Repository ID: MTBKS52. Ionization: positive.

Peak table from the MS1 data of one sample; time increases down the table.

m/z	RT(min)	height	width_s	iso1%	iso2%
443.186	11.49	1.2e1	5	-	-
271.073	11.49	7.1e0	4	-	-
527.238	11.50	5.4e1	5	26	-
259.205	11.50	4.4e1	7	-	-
217.205	11.50	8.1e0	5	-	-
561.180	11.51	4.2e1	4	-	-
559.170	11.51	4.0e1	8	51	-
155.003	11.51	2.7e1	4	-	-
287.626	11.51	2.3e1	3	-	-
534.227	11.51	1.4e1	6	-	-
102.093	11.51	1.2e1	8	-	-
490.258	11.51	1.1e1	5	-	-
660.096	11.51	7.1e0	6	-	-
336.264	11.52	5.0e1	5	-	-
471.246	11.52	2.4e1	6	-	-
111.976	11.52	1.3e1	5	-	-
335.158	11.52	7.3e0	3	-	-
412.214	11.53	2.3e1	8	-	-
100.012	11.53	1.1e1	2	-	-
539.245	11.54	1.3e1	3	-	-
144.982	11.54	9.5e0	5	-	-
258.883	11.55	9.6e0	5	-	-
563.192	11.56	1.4e1	3	-	-
223.996	11.56	1.0e1	4	-	-
546.788	11.57	9.1e0	3	-	-
596.312	11.58	1.5e1	7	-	-
159.966	11.58	1.5e1	6	-	-
158.007	11.58	9.1e0	7	-	-
507.269	11.58	2.0e1	3	-	-
143.960	11.59	3.2e1	15	-	-
632.195	11.59	2.7e1	4	-	-
100.010	11.59	1.3e1	4	-	-
635.208	11.60	4.8e1	3	-	-
532.352	11.60	4.7e1	7	-	-
128.952	11.60	3.7e1	14	-	-
538.301	11.60	2.4e1	4	-	-
229.142	11.60	7.1e0	6	-	-
497.313	11.61	3.0e1	5	-	-
617.244	11.61	1.4e1	5	-	-
201.007	11.62	1.0e1	6	-	-
516.314	11.62	9.1e0	4	-	-
185.988	11.62	8.1e0	6	-	-
111.977	11.64	1.6e1	4	-	-
478.282	11.64	1.1e1	4	-	-
186.957	11.66	3.5e1	5	-	-
101.072	11.66	1.4e1	9	-	-
201.012	11.67	1.3e1	8	-	-
112.519	11.69	2.2e1	16	-	-
597.301	11.70	4.3e1	6	-	-
113.014	11.71	2.2e1	4	-	-
223.990	11.71	1.2e1	7	-	-
101.508	11.72	8.1e0	6	-	-
102.089	11.73	8.3e0	4	-	-
130.968	11.75	2.7e1	25	-	-
243.893	11.75	1.7e1	5	-	-
117.957	11.75	1.3e1	9	-	-
114.962	11.75	7.1e0	3	-	-
333.138	11.75	7.1e0	5	-	-
169.981	11.75	7.1e0	4	-	-
101.010	11.77	1.3e1	3	-	-
158.003	11.77	1.1e1	5	-	-
111.521	11.78	3.4e1	37	-	-
143.964	11.78	3.4e1	14	-	-
154.997	11.78	1.7e1	3	-	-
142.986	11.78	1.5e1	3	-	-
124.959	11.78	7.1e0	5	-	-
115.967	11.79	3.3e1	27	-	-
243.886	11.79	1.2e1	8	-	-
114.972	11.80	9.1e0	3	-	-
184.985	11.80	3.6e1	9	-	-
523.284	11.80	3.1e1	3	-	-
165.988	11.80	1.2e1	5	-	-
100.958	11.80	7.1e0	6	-	-
241.885	11.81	2.7e1	5	-	-
117.965	11.81	1.3e1	7	-	-
153.984	11.82	1.0e1	5	-	-
130.007	11.84	1.0e1	6	-	-
101.014	11.86	8.2e0	6	-	-
159.960	11.86	1.4e1	3	-	-
128.951	11.87	2.8e1	3	-	-
112.962	11.88	1.2e1	4	-	-
101.509	11.88	9.1e0	6	-	-
102.091	11.89	1.2e1	6	-	-
508.281	11.89	1.1e1	3	-	-
163.991	11.89	7.1e0	3	-	-
555.220	11.90	8.1e0	4	-	-
159.970	11.91	1.4e1	4	-	-
529.261	11.91	1.0e1	3	-	-
140.997	11.91	2.9e1	7	-	-
660.492	11.91	2.3e1	3	-	-
336.267	11.91	2.1e1	4	-	-
201.008	11.91	1.3e1	11	-	-
472.267	11.91	1.3e1	4	-	-
153.955	11.91	8.6e0	4	-	-
143.958	11.92	4.1e1	6	-	-
490.269	11.93	2.4e1	8	-	-
433.236	11.93	2.1e1	10	-	-
101.071	11.94	1.6e1	13	-	-
154.994	11.95	2.9e1	4	-	-
145.950	11.95	1.7e1	3	-	-
573.445	11.95	1.5e1	6	-	-
561.196	11.95	9.0e0	3	-	-
114.017	11.97	1.0e1	5	-	-
115.964	11.97	3.1e1	11	-	-
528.414	11.98	5.5e1	4	-	-
140.992	11.98	3.2e1	9	-	-
572.450	11.99	3.7e1	3	-	-
111.981	11.99	1.7e1	4	-	-
577.381	11.99	1.6e1	6	-	-
100.014	11.99	1.5e1	5	-	-
101.510	11.99	1.4e1	5	-	-
459.322	11.99	1.1e1	8	-	-
102.089	11.99	7.1e0	6	-	-
128.952	12.00	3.1e1	7	-	-
485.389	12.00	2.8e1	5	-	-
165.986	12.00	1.8e1	7	-	-
394.352	12.01	1.1e1	5	-	-
147.969	12.02	8.1e0	4	-	-
528.405	12.02	5.2e1	4	-	-
130.971	12.02	2.4e1	4	-	-
110.519	12.02	9.8e0	3	-	-
186.963	12.03	4.4e1	12	-	-
291.257	12.03	4.3e1	5	-	-
153.983	12.03	1.1e1	3	-	-
269.206	12.03	1.1e1	5	-	-
292.266	12.03	1.0e1	5	-	-
112.955	12.03	8.1e0	4	-	-
454.373	12.04	4.5e1	7	-	-
423.337	12.05	4.7e1	5	-	-
498.401	12.05	2.7e1	8	-	-
352.308	12.05	2.4e1	5	-	-
468.383	12.06	4.3e1	5	-	-
371.278	12.06	1.9e1	4	-	-
313.240	12.07	3.8e1	7	-	-
402.288	12.07	2.5e1	5	-	-
201.003	12.07	1.1e1	4	-	-
441.364	12.08	3.1e1	6	-	-
182.974	12.08	3.1e1	4	-	-
144.983	12.08	1.3e1	5	-	-
112.519	12.09	2.1e1	8	-	-
243.886	12.10	2.2e1	2	-	-
113.968	12.13	4.9e1	6	-	-
277.188	12.13	2.9e1	6	-	-
394.349	12.13	1.8e1	5	-	-
115.964	12.13	2.8e1	6	-	-
349.298	12.13	2.5e1	8	-	-
130.968	12.13	2.3e1	4	-	-
223.987	12.13	1.4e1	6	-	-
126.969	12.14	1.0e1	5	-	-
114.971	12.15	7.1e0	4	-	-
163.992	12.15	7.1e0	3	-	-
327.259	12.16	1.5e1	5	-	-
117.959	12.16	1.4e1	7	-	-
159.970	12.16	1.0e1	6	-	-
415.309	12.17	3.2e1	5	-	-
101.071	12.17	1.3e1	11	-	-
102.092	12.17	1.2e1	17	-	-
142.961	12.18	1.0e1	3	-	-
145.959	12.19	2.1e1	4	-	-
350.333	12.19	1.1e1	4	-	-
597.311	12.19	3.2e1	5	-	-
144.987	12.19	1.3e1	6	-	-
111.979	12.20	1.4e1	7	-	-
581.305	12.21	8.1e0	4	-	-
242.892	12.21	8.1e0	3	-	-
130.968	12.22	2.3e1	8	-	-
653.190	12.22	1.0e1	4	-	-
619.284	12.23	1.0e1	5	-	-
101.506	12.23	9.4e0	11	-	-
115.966	12.24	3.2e1	8	-	-
523.354	12.24	2.6e1	6	-	-
143.964	12.24	4.0e1	5	-	-
433.235	12.24	1.3e1	8	-	-
101.012	12.24	1.1e1	15	-	-
163.987	12.24	8.0e0	4	-	-
182.966	12.25	3.7e1	7	-	-
102.507	12.25	7.1e0	7	-	-
100.013	12.26	2.0e1	7	-	-
498.404	12.27	1.0e1	3	-	-
142.992	12.28	1.2e1	11	-	-
178.992	12.28	9.8e0	17	-	-
241.885	12.29	3.6e1	13	-	-
335.266	12.29	1.8e1	4	-	-
102.091	12.29	1.6e1	3	-	-
117.963	12.29	1.2e1	6	-	-
306.897	12.29	7.1e0	3	-	-
415.218	12.30	1.0e1	3	-	-
165.989	12.30	2.1e1	11	-	-
454.384	12.31	1.1e1	5	-	-
401.289	12.33	1.1e1	5	-	-
284.913	12.34	1.2e1	5	-	-
159.968	12.35	1.3e1	6	-	-
153.979	12.35	9.9e0	3	-	-
113.016	12.36	2.7e1	15	-	-
110.524	12.37	8.1e0	6	-	-
114.015	12.37	7.1e0	9	-	-
102.509	12.40	7.1e0	6	-	-
223.989	12.40	1.7e1	10	-	-
115.966	12.41	3.8e1	49	-	-
140.998	12.41	3.3e1	7	-	-
